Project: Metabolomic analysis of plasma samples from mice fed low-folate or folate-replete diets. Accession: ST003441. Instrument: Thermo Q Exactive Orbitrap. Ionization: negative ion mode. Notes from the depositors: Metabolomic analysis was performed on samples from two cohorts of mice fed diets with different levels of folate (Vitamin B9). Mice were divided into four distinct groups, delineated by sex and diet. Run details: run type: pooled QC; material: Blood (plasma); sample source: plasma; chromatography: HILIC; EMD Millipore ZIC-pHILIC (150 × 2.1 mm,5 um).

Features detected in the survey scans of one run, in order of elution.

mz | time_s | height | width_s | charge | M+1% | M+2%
162.840 | 516 | 1.6e5 | 18 | - | - | -
212.929 | 516 | 1.5e5 | 12 | - | - | -
270.899 | 516 | 1.3e5 | 11 | - | - | -
125.900 | 516 | 1.1e5 | 8 | - | - | -
306.014 | 516 | 9.3e4 | 13 | - | - | -
311.126 | 516 | 8.6e4 | 11 | - | - | -
159.846 | 516 | 6.3e4 | 13 | - | - | -
986.690 | 516 | 6.1e4 | 25 | - | - | -
161.843 | 516 | 6.1e4 | 11 | - | - | -
439.877 | 516 | 6.0e4 | 7 | - | - | -
285.046 | 516 | 4.9e4 | 6 | - | - | -
515.105 | 516 | 3.7e4 | 8 | - | - | -
172.073 | 516 | 3.1e4 | 14 | - | - | -
112.923 | 516 | 2.7e4 | 8 | - | - | -
234.922 | 518 | 2.3e5 | 9 | - | - | -
364.890 | 518 | 2.3e5 | 9 | 1 | 25 | 46
335.903 | 518 | 1.9e5 | 8 | - | - | -
259.921 | 518 | 1.8e5 | 8 | - | - | -
310.903 | 518 | 1.7e5 | 11 | 1 | 25 | -
150.887 | 518 | 1.6e5 | 11 | - | - | -
275.936 | 518 | 1.3e5 | 8 | - | - | -
421.931 | 518 | 1.1e5 | 11 | - | - | -
363.972 | 518 | 1.1e5 | 12 | - | - | -
396.866 | 518 | 1.1e5 | 7 | - | - | -
380.906 | 518 | 1.0e5 | 7 | - | - | -
197.958 | 518 | 1.0e5 | 9 | - | - | -
290.906 | 518 | 9.0e4 | 9 | - | - | -
277.932 | 518 | 8.1e4 | 9 | - | - | -
419.934 | 518 | 7.3e4 | 12 | - | - | -
278.929 | 518 | 6.4e4 | 6 | - | - | -
346.880 | 518 | 5.9e4 | 8 | - | - | -
334.914 | 518 | 5.4e4 | 6 | - | - | -
316.903 | 518 | 5.4e4 | 6 | - | - | -
212.840 | 518 | 5.4e4 | 11 | - | - | -
272.795 | 518 | 5.2e4 | 13 | - | - | -
370.869 | 518 | 5.1e4 | 12 | - | - | -
437.905 | 518 | 5.0e4 | 8 | - | - | -
390.887 | 518 | 4.8e4 | 7 | - | - | -
230.904 | 518 | 4.7e4 | 9 | - | - | -
434.894 | 518 | 4.4e4 | 6 | - | - | -
